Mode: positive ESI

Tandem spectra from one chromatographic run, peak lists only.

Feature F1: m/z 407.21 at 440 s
mass/charge  Abund
=========================
105.0698     54
107.0853     41
109.0648     34
119.0854     47
123.0801     40
133.1010     39
157.1009     34
171.1161     33
269.1160     34
343.1872     38
371.1858     40
375.1404     35
389.1988     52
407.2068     100

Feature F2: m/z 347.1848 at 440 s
mass/charge  Abund
=========================
93.0697      22
119.0853     26
145.1010     23
157.1010     23
171.1163     21
199.1111     21
227.1066     21
269.1527     21
283.1685     27
301.1787     24
311.1634     26
329.1369     21
329.1743     49
347.1842     100

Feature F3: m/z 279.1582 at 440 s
mass/charge  Abund
=========================
119.0853     35
145.1009     43
159.0802     42
159.1165     38
173.0959     46
187.1112     45
201.0881     44
201.1268     40
219.1011     53
219.1367     47
247.0947     36
247.1328     36
261.1437     54
279.1589     100

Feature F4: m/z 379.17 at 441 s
mass/charge  Abund
=========================
95.0852      24
107.0853     24
157.1007     29
199.1115     25
241.1228     32
255.1372     32
283.1324     26
287.1271     24
301.1423     44
315.1580     31
333.1684     28
347.1505     30
361.1632     38
379.1729     100

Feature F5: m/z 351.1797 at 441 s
mass/charge  Abund
=========================
145.1007     45
157.1008     50
159.1167     44
171.1163     47
227.1419     44
231.1001     43
255.1363     42
273.1479     63
287.1635     78
301.1427     41
305.1736     47
315.1581     49
333.1684     94
351.1783     100

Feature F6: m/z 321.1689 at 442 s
mass/charge  Abund
=========================
83.0491      63
107.0853     57
119.0852     30
125.0958     58
141.0907     43
159.1169     31
215.1421     29
243.1373     40
257.1533     29
261.1473     36
275.1635     38
285.1479     30
303.1582     65
321.1686     100

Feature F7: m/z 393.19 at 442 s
mass/charge  Abund
=========================
107.0855     37
109.0647     36
119.0852     36
145.1008     37
157.1006     31
188.1433     38
229.1216     32
255.1381     35
297.1470     40
301.1428     31
315.1575     41
361.1643     38
375.1795     50
393.1892     100

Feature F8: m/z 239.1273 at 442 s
mass/charge  Abund
=========================
83.0855      23
107.0854     28
109.1010     42
119.0853     39
133.1010     36
137.0960     23
151.1114     29
161.0959     54
165.0907     33
179.1063     100
193.1218     26
207.1012     59
221.1162     28
239.1261     47

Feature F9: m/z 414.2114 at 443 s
mass/charge  Abund
=========================
109.0645     38
165.0907     40
241.1222     40
273.1111     38
287.1268     55
301.1423     64
305.1375     41
319.1533     61
333.1680     47
347.1482     88
361.1636     40
365.1586     100
379.1736     87
397.1873     45

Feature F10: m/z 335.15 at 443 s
mass/charge  Abund
=========================
107.0853     29
157.1010     28
171.1168     27
173.0961     31
215.1070     29
229.1221     42
243.1374     36
257.1537     32
271.1688     35
275.1269     32
299.1634     35
317.1372     30
317.1740     62
335.1465     100

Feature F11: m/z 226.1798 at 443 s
mass/charge  Abund
=========================
83.0854      2
95.0854      2
107.0854     1
110.0963     4
137.1322     1
138.0909     4
165.1273     1
180.1743     15
198.1848     2
208.1693     51
226.1798     100

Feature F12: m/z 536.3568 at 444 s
mass/charge  Abund
=========================
81.0700      2
93.0697      4
95.0854      1
107.0850     2
109.0645     3
110.0963     53
121.1011     2
150.1275     2
430.3311     6
448.3412     13
492.3663     3
500.3366     4
518.3471     14
536.3572     100

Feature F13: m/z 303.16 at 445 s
mass/charge  Abund
=========================
97.0647      27
107.0852     18
119.0854     24
157.1010     20
171.1166     22
183.1163     21
197.1318     25
214.1590     22
225.1279     18
243.1373     40
257.1533     36
285.1480     45
285.1845     24
303.1579     100

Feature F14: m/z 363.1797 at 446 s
mass/charge  Abund
=========================
107.0856     24
119.0853     25
157.1011     32
159.1166     29
171.1166     28
239.1435     26
257.1522     29
271.1686     29
285.1478     43
299.1633     43
317.1741     46
327.1584     34
345.1692     62
363.1794     100

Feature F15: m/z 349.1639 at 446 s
mass/charge  Abund
=========================
107.0853     22
159.1166     22
173.0952     21
187.1111     21
211.1117     21
243.1380     23
271.1324     28
285.1483     27
285.1842     21
303.1584     21
313.1790     24
331.1528     41
331.1895     37
349.1626     100

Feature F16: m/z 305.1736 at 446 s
mass/charge  Abund
=========================
157.1010     23
159.1167     20
161.0957     19
171.1168     22
185.0960     23
201.1269     19
217.1220     19
245.1158     27
245.1535     27
259.1684     31
269.1530     20
287.1280     20
287.1635     52
305.1737     100

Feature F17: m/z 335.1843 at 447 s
mass/charge  Abund
=========================
105.0698     39
107.0854     40
145.1007     46
173.0958     42
215.1065     44
243.1369     48
257.1169     43
257.1528     54
271.1685     64
299.1628     40
317.1370     57
317.1741     95
317.2131     41
335.1845     100

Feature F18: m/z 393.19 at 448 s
mass/charge  Abund
=========================
95.0491      35
107.0854     42
135.0806     34
157.1002     42
171.1160     39
213.1269     35
241.1216     43
269.1520     35
297.1472     37
315.1583     58
329.1735     38
361.1648     36
375.1792     56
393.1901     100

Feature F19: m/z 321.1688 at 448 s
mass/charge  Abund
=========================
119.0852     21
173.0959     22
173.1322     21
201.0908     23
201.1267     21
215.1064     22
215.1429     21
243.1374     34
257.1531     31
261.1479     33
275.1635     32
285.1476     25
303.1582     63
321.1689     100

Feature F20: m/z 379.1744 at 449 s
mass/charge  Abund
=========================
107.0854     28
109.0646     31
213.1270     29
241.1218     29
255.1373     30
273.1477     30
283.1315     30
301.1425     40
315.1581     37
319.1533     39
347.1477     39
361.1619     50
361.2041     31
379.1733     100

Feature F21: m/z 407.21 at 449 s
mass/charge  Abund
=========================
107.0852     44
109.0645     45
119.0851     53
145.1010     48
161.0959     48
171.1162     47
177.0908     45
199.1111     42
227.1072     52
269.1525     43
329.1742     46
371.1848     44
389.1972     57
407.2131     100

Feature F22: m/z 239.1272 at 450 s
mass/charge  Abund
=========================
83.0490      37
105.0333     67
119.0853     29
133.1008     26
151.1114     25
161.0957     32
163.0749     64
179.1062     82
181.0853     26
193.1218     27
197.1166     76
207.1000     24
221.1164     30
239.1266     100

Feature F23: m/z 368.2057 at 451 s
mass/charge  Abund
=========================
171.1167     17
245.1528     26
259.1327     20
273.1478     26
287.1633     37
291.1581     25
301.1426     17
305.1737     40
315.1581     30
315.1945     17
319.1536     32
333.1687     82
351.1423     18
351.1795     100

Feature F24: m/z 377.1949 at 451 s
mass/charge  Abund
=========================
95.0855      28
105.0696     29
119.0854     31
121.1008     31
133.1008     36
211.1114     28
281.1529     29
285.1478     31
299.1631     41
313.1789     33
331.1897     29
341.1736     28
359.1844     56
377.1948     100

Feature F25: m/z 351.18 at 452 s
mass/charge  Abund
=========================
93.0697      41
109.0647     45
145.1010     46
157.1011     42
213.1271     42
255.1374     49
273.1477     54
287.1635     51
301.1425     41
305.1740     43
315.1577     47
319.1531     40
333.1689     75
351.1787     100

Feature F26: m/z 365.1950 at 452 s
mass/charge  Abund
=========================
107.0854     34
119.0854     38
145.1009     37
157.1009     34
159.1165     35
171.1162     36
199.1113     42
227.1066     41
287.1272     37
287.1634     41
301.1793     34
329.1743     44
347.1845     71
365.1956     100

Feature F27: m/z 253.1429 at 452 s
mass/charge  Abund
=========================
105.0697     28
107.0854     36
119.0854     31
121.1010     100
133.1009     38
147.1166     57
157.1009     28
161.0959     33
175.1115     78
193.1220     55
203.1062     25
221.1169     48
235.1323     33
253.1420     59

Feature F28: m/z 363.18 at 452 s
mass/charge  Abund
=========================
107.0852     26
119.0854     22
145.1009     21
157.1007     27
243.1375     23
257.1534     27
271.1346     24
285.1479     33
299.1634     39
317.1742     33
327.1585     27
331.1541     28
345.1689     51
363.1788     100

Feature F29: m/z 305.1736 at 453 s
mass/charge  Abund
=========================
145.1009     21
157.1010     24
159.1163     24
171.1164     26
177.1271     24
199.1110     22
203.1061     19
227.1425     20
241.1583     21
245.1160     23
245.1535     27
259.1685     58
287.1631     59
305.1734     100

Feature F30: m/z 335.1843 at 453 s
mass/charge  Abund
=========================
107.0853     32
119.0853     35
157.1009     33
159.1168     37
215.1062     37
229.1219     34
243.1372     32
257.1535     39
271.1685     44
289.1790     32
299.1634     38
317.1741     87
317.2137     39
335.1847     100

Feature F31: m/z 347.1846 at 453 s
mass/charge  Abund
=========================
107.0855     18
109.0646     19
119.0855     19
133.1009     18
145.1008     21
157.1009     23
173.0957     19
269.1523     24
283.1677     25
287.1633     21
301.1782     29
311.1625     23
329.1734     55
347.1834     100

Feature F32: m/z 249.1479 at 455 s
mass/charge  Abund
=========================
83.0855      7
95.0490      100
107.0853     8
111.0802     11
119.0853     6
153.0908     9
161.0959     6
189.0897     7
189.1269     9
191.1063     6
203.1425     6
207.1376     11
231.1374     8
249.1477     32

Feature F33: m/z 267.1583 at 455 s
mass/charge  Abund
=========================
97.0646      31
123.0802     14
151.0753     14
151.1115     16
161.0959     17
175.1114     24
189.1270     27
193.1219     39
207.1020     16
207.1376     100
217.1221     53
235.1324     100
249.1480     16
267.1582     92

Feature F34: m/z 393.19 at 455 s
mass/charge  Abund
=========================
95.0853      28
105.0697     26
145.1012     31
157.1008     27
173.0958     27
213.1277     25
227.1074     25
241.1214     24
297.1473     28
315.1584     38
329.1735     33
357.1670     27
375.1765     37
393.1885     100

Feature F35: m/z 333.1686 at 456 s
mass/charge  Abund
=========================
107.0852     22
119.0853     24
131.0852     21
157.1011     23
171.1166     21
213.1272     26
227.1425     22
255.1377     25
269.1533     30
273.1479     26
287.1633     35
315.1577     51
315.1946     32
333.1681     100

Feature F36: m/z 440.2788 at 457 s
mass/charge  Abund
=========================
93.0696      12
107.0853     15
119.0854     13
150.0913     18
327.1583     14
331.1537     11
345.1694     21
359.1853     14
373.1642     19
387.1766     12
391.1780     20
405.1923     24
423.2087     15
440.2779     100

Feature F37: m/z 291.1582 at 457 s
mass/charge  Abund
=========================
107.0854     65
109.1010     68
135.0802     67
155.1062     100
157.1008     58
171.1163     68
185.1321     63
189.1270     60
213.1267     68
231.1369     77
235.1149     87
245.1525     86
273.1489     99
273.1853     69

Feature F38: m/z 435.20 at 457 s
mass/charge  Abund
=========================
81.0699      24
93.0698      23
95.0854      22
105.0697     25
107.0854     30
109.0648     25
119.0856     26
121.1009     26
123.0800     23
133.1009     23
135.0800     25
145.1013     27
357.1693     25
435.1989     100

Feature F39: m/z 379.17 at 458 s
mass/charge  Abund
=========================
95.0853      27
105.0697     26
135.0799     26
157.1011     29
187.1114     26
241.1217     36
273.1479     29
287.1270     29
301.1427     28
333.1689     28
343.1909     27
347.1455     28
361.1635     32
379.1715     100

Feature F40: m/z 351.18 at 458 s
mass/charge  Abund
=========================
93.0696      43
95.0854      48
157.1008     45
159.1169     45
171.1165     43
189.1269     43
203.1062     39
213.1269     46
245.1530     41
273.1478     58
287.1638     46
315.1578     43
333.1685     80
351.1791     100

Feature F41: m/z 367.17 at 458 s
mass/charge  Abund
=========================
107.0855     43
109.0647     45
123.0804     42
173.0957     40
177.0906     41
187.1115     48
215.1063     48
229.0606     100
229.1221     51
271.0711     41
271.1324     49
289.1427     58
349.1635     50
367.1752     82

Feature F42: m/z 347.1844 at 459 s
mass/charge  Abund
=========================
93.0697      24
95.0853      20
105.0698     18
107.0853     26
119.0855     19
133.1008     19
161.0961     18
269.1533     23
283.1682     27
301.1789     32
311.1628     23
329.1736     47
329.2109     18
347.1838     100

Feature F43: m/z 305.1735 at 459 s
mass/charge  Abund
=========================
109.0646     23
145.1009     24
157.1010     27
159.1166     21
171.1165     22
185.0956     22
199.1115     20
203.1064     21
227.1423     24
245.1159     20
245.1530     41
259.1681     27
287.1634     52
305.1735     100

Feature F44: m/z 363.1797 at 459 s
mass/charge  Abund
=========================
95.0853      21
135.0801     20
145.1008     27
157.1009     23
159.1166     22
171.1164     20
239.1425     22
285.1478     32
299.1633     39
317.1742     31
327.1580     30
331.1538     23
345.1690     57
363.1786     100

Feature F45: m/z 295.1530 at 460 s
mass/charge  Abund
=========================
119.0853     58
133.1009     57
157.1009     60
161.0961     64
175.0751     55
175.1115     65
203.1064     81
214.1585     71
217.1222     100
235.1317     72
249.1474     63
263.1273     86
277.1428     74
295.1524     91

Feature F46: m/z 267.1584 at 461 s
mass/charge  Abund
=========================
93.0697      13
97.0646      29
123.0801     13
139.0751     14
151.0751     15
151.1115     13
165.0906     12
189.1270     23
193.1219     33
207.1376     100
217.1220     47
235.1324     94
249.1480     14
267.1584     90

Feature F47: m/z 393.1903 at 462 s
mass/charge  Abund
=========================
93.0698      27
105.0695     27
107.0852     27
109.0647     27
119.0852     27
135.0803     29
145.1007     30
159.1166     33
171.1163     35
241.1217     27
315.1576     35
343.1529     28
375.1800     39
393.1877     100

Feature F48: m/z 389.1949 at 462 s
mass/charge  Abund
=========================
81.0698      18
93.0698      25
107.0853     20
109.0648     19
135.0803     17
145.1011     16
163.0753     17
195.1162     17
325.1793     21
329.1747     20
343.1896     19
353.1735     17
371.1846     31
389.1955     100

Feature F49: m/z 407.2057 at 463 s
mass/charge  Abund
=========================
93.0696      34
105.0697     31
107.0854     37
109.0646     42
123.0802     41
133.1012     31
157.1007     37
161.0959     30
171.1164     31
185.0959     34
199.1109     33
389.1489     32
389.1999     36
407.2051     100

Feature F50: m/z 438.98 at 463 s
mass/charge  Abund
=========================
85.0106      3
96.9605      4
98.9575      6
101.0151     3
109.0105     8
110.0182     5
113.0595     22
144.9871     100
146.9843     49
148.9731     10
180.9636     6
182.9606     11
186.9976     4
327.0026     5

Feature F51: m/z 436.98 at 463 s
mass/charge  Abund
=========================
85.0106      2
96.9605      5
101.0151     3
109.0105     6
110.0183     4
113.0153     2
113.0595     16
144.9871     100
146.9760     10
180.9637     11
186.9975     4
325.0059     5

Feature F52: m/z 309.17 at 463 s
mass/charge  Abund
=========================
93.0697      77
121.0646     89
161.0956     67
189.1269     70
203.1059     67
214.1586     76
217.1220     76
231.1375     99
249.1106     64
249.1478     64
259.1331     65
277.1425     83
291.1588     100
309.1682     84

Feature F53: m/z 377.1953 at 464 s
mass/charge  Abund
=========================
105.0695     32
107.0854     27
119.0855     28
133.1010     30
145.1007     31
157.1009     31
161.0960     29
171.1159     28
299.1634     41
313.1788     31
341.1743     27
345.1694     31
359.1852     56
377.1945     100

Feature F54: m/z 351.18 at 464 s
mass/charge  Abund
=========================
107.0853     45
119.0853     47
133.1008     48
145.1011     49
171.1168     53
231.1375     55
245.1535     43
273.1478     65
287.1631     61
301.1423     47
315.1578     46
319.1540     53
333.1686     82
351.1792     100

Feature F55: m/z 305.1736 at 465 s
mass/charge  Abund
=========================
133.1010     20
157.1010     27
159.1164     20
171.1165     22
185.0956     20
199.1115     23
217.1580     21
227.1065     19
227.1421     21
245.1530     24
259.1684     35
287.1281     20
287.1635     55
305.1736     100

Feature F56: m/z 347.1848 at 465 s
mass/charge  Abund
=========================
119.0853     15
157.1010     19
171.1165     22
227.1063     18
241.1581     17
255.1380     16
269.1532     22
283.1685     25
287.1635     16
301.1790     28
311.1628     18
315.1586     21
329.1739     41
347.1843     100

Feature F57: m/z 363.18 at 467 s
mass/charge  Abund
=========================
107.0853     28
119.0855     23
145.1009     22
171.1164     28
211.1115     25
243.1381     26
285.1479     39
299.1632     30
303.1591     25
317.1740     31
327.1582     29
345.1686     47
345.2058     26
363.1785     100

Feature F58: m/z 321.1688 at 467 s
mass/charge  Abund
=========================
107.0854     24
119.0852     21
133.1008     22
145.1008     24
157.1008     23
173.0959     25
215.1423     21
243.1377     32
257.1532     26
261.1471     29
275.1635     29
285.1478     20
303.1584     50
321.1681     100

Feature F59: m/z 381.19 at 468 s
mass/charge  Abund
=========================
109.0644     76
119.0855     79
121.0647     76
133.1009     65
135.0801     84
159.1163     75
161.0957     65
187.1112     72
229.1224     79
243.1379     80
257.1532     71
331.1532     69
363.1796     100
381.1908     72

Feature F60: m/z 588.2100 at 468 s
mass/charge  Abund
=========================
93.0696      5
94.0646      5
95.0490      3
119.0856     3
136.1119     65
143.0336     3
161.0958     3
166.1222     3
196.1329     100
588.2078     24

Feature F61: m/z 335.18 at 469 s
mass/charge  Abund
=========================
107.0854     38
119.0853     42
159.1164     36
171.1167     34
173.0960     39
187.1115     42
243.1378     37
257.1528     45
271.1688     51
299.1634     44
317.1377     60
317.1741     64
317.2144     35
335.1840     100

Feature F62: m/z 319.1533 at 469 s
mass/charge  Abund
=========================
111.0440     20
121.0646     23
145.1010     16
157.1010     20
171.1165     23
185.1321     17
199.1118     17
241.1221     18
259.1318     22
273.1483     22
283.1685     24
301.1424     27
301.1789     28
319.1530     100

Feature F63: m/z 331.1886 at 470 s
mass/charge  Abund
=========================
81.0699      6
95.0854      6
107.0852     7
157.1013     7
177.0887     13
211.1117     6
225.1276     6
271.1347     6
271.1687     6
285.1483     6
285.1837     7
313.1447     6
313.1789     12
331.1876     100

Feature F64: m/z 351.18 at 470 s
mass/charge  Abund
=========================
107.0855     36
109.0646     37
119.0854     38
145.1011     35
159.1166     37
199.1114     37
231.1367     40
235.1320     54
273.1485     43
287.1637     45
289.1764     65
315.1584     41
333.1695     65
351.1792     100

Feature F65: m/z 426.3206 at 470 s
mass/charge  Abund
=========================
81.0699      5
88.0392      5
95.0853      7
107.0853     8
109.1010     8
121.1009     5
137.0958     14
170.1171     7
348.2889     9
359.1493     4
366.2997     9
377.1570     5
408.3109     10
426.3212     100

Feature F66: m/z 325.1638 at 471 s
mass/charge  Abund
=========================
83.0492      26
97.0647      24
137.0594     26
187.1110     29
189.1388     44
191.1061     29
205.1220     54
215.1063     38
233.1168     100
247.1321     33
265.1428     85
266.1534     51
293.1373     33
325.1658     57

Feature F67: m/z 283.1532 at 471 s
mass/charge  Abund
=========================
107.0853     32
109.0646     43
125.0959     59
149.0595     36
165.0908     100
181.1219     27
191.0699     23
191.1062     43
205.1220     32
209.0804     84
209.1155     27
223.1320     61
233.1169     42
265.1431     25

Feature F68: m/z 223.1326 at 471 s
mass/charge  Abund
=========================
107.0854     55
121.1009     36
125.0959     34
135.1165     34
145.1009     37
149.0960     45
159.1166     32
163.0752     32
163.1115     82
181.1221     30
191.1064     48
205.1219     59
205.1584     40
223.1320     100

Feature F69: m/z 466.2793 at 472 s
mass/charge  Abund
=========================
81.0698      4
84.0443      10
102.0547     16
107.0852     4
119.0856     4
124.0757     8
125.0597     5
128.0705     4
142.0862     8
222.1496     4
234.1484     11
431.2023     5
448.2688     100
466.2795     61

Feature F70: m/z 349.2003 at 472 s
mass/charge  Abund
=========================
119.0855     36
133.1011     32
145.1010     35
225.1267     32
229.1221     36
243.1380     39
271.1323     46
271.1665     34
289.1428     36
313.1788     45
317.1382     32
331.1528     42
331.1898     68
349.2002     100

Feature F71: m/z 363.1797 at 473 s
mass/charge  Abund
=========================
95.0853      24
109.0646     22
145.1007     23
157.1010     22
159.1165     22
257.1531     22
285.1478     32
299.1632     33
303.1589     29
317.1733     28
327.1579     23
331.1541     25
345.1685     47
363.1788     100

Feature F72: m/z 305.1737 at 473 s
mass/charge  Abund
=========================
109.0644     20
119.0853     22
157.1007     24
171.1163     24
185.1319     23
199.1112     22
203.1059     22
241.1580     21
245.1161     25
245.1523     31
259.1679     30
287.1271     28
287.1634     49
305.1736     100

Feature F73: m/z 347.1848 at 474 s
mass/charge  Abund
=========================
119.0852     21
133.1006     20
157.1011     22
159.1167     19
171.1169     23
199.1117     19
213.1271     24
269.1531     24
283.1686     26
287.1628     19
301.1783     31
311.1628     22
329.1739     47
347.1843     100

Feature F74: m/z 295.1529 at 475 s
mass/charge  Abund
=========================
85.0647      50
133.1009     41
157.1007     44
175.1115     62
189.0908     41
197.0804     100
203.1064     70
217.1220     73
235.1323     68
245.1170     63
249.1479     42
263.1272     80
277.1428     59
295.1524     72

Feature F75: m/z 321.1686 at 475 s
mass/charge  Abund
=========================
107.0853     22
187.1112     21
201.0907     20
201.1273     23
215.1429     20
229.1222     24
243.1374     31
257.1531     32
261.1480     32
275.1636     29
285.1478     23
303.1580     53
303.1952     23
321.1677     100

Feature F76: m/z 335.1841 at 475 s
mass/charge  Abund
=========================
97.0283      30
107.0854     28
119.0851     32
157.1010     28
159.1167     35
187.1113     30
201.1274     28
233.1163     44
257.1534     33
271.1684     31
289.1790     29
317.1741     55
317.2118     44
335.1845     100

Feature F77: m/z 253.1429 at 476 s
mass/charge  Abund
=========================
119.0854     50
133.1010     59
135.0802     54
151.0750     52
161.0958     60
175.1115     100
193.0853     53
193.1219     81
203.1062     63
207.1373     52
211.1322     46
221.1167     61
235.1322     73
253.1419     95

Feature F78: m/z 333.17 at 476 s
mass/charge  Abund
=========================
119.0853     23
145.1009     22
157.1007     24
213.1270     22
227.1425     23
255.1369     24
269.1530     25
273.1481     22
283.1684     35
287.1633     43
301.1788     36
315.1579     45
315.1944     24
333.1678     100

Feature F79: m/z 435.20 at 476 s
mass/charge  Abund
=========================
81.0698      22
93.0697      22
95.0852      22
107.0853     18
109.0649     23
119.0854     21
121.0645     20
131.0854     19
133.1010     25
145.1011     19
147.0803     19
285.1488     24
417.1856     46
435.2033     100

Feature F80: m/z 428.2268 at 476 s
mass/charge  Abund
=========================
93.0697      41
109.0647     44
115.0752     83
255.1375     43
301.1423     60
315.1578     64
319.1527     42
333.1688     72
343.1527     42
347.1473     41
347.1819     44
361.1639     98
379.1770     100
393.1925     75

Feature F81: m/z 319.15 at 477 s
mass/charge  Abund
=========================
107.0854     24
145.1009     25
157.1007     30
171.1164     30
173.0956     24
185.1321     24
199.1118     27
213.1271     30
259.1317     36
273.1476     29
278.1718     32
301.1427     45
301.1784     40
319.1523     100

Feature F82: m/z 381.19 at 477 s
mass/charge  Abund
=========================
93.0697      52
107.0853     49
109.0645     53
119.0854     53
121.0643     76
157.1008     58
201.0906     52
243.1378     63
285.1478     51
303.1580     66
331.1527     51
349.1648     54
363.1803     55
381.1938     100

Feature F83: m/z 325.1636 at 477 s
mass/charge  Abund
=========================
83.0490      20
97.0646      23
137.0594     26
173.0956     14
187.1113     23
191.1065     17
205.1219     56
215.1064     31
233.1167     100
247.1321     16
265.1425     84
275.1280     15
293.1373     29
325.1647     60

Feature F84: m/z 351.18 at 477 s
mass/charge  Abund
=========================
107.0853     51
145.1007     45
159.1168     50
161.0961     46
235.1321     74
245.1537     43
255.1381     43
273.1480     63
287.1638     52
291.1586     43
301.1426     44
319.1531     57
333.1682     87
351.1788     100

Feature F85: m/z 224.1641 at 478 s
mass/charge  Abund
=========================
136.0753     2
148.0751     1
150.0908     3
152.1066     4
163.0989     3
164.1064     20
178.1219     4
178.1581     1
180.1376     1
206.1535     66
224.1640     100

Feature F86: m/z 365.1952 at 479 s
mass/charge  Abund
=========================
107.0854     33
133.1009     33
145.1007     33
147.1165     33
157.1009     30
217.1221     32
245.1168     30
273.1836     33
287.1631     40
301.1785     54
319.1900     38
329.1740     41
347.1847     100
365.1950     68

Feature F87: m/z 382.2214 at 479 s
mass/charge  Abund
=========================
125.0594     7
139.0749     8
147.1163     8
195.1373     9
217.1219     8
245.1167     7
273.1839     19
283.1676     9
291.1941     17
301.1781     23
319.1888     20
329.1737     8
347.1847     100
365.1956     51

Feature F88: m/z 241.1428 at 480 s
mass/charge  Abund
=========================
107.0852     35
119.0852     19
121.1009     100
125.0958     37
135.1165     95
145.1009     23
163.1113     69
177.1269     26
181.1218     45
191.1060     17
205.1218     53
209.1165     20
223.1321     39
241.1420     60

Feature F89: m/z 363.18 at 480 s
mass/charge  Abund
=========================
145.1012     23
157.1007     25
171.1163     24
197.1322     24
243.1373     22
257.1531     26
271.1689     28
285.1476     31
299.1632     37
303.1584     28
317.1741     33
327.1578     24
345.1690     51
363.1779     100

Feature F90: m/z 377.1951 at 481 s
mass/charge  Abund
=========================
81.0698      40
105.0696     23
107.0853     26
119.0853     29
121.1013     23
145.1010     27
159.1167     25
161.0956     26
171.1164     24
299.1630     29
327.1582     30
345.1687     31
359.1846     42
377.1943     100

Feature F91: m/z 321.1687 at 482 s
mass/charge  Abund
=========================
119.0852     33
145.1009     33
159.1165     32
187.1113     32
229.1216     32
243.1373     42
257.1524     38
261.1473     40
275.1636     41
285.1479     33
289.1426     32
303.1581     71
303.1945     34
321.1679     100
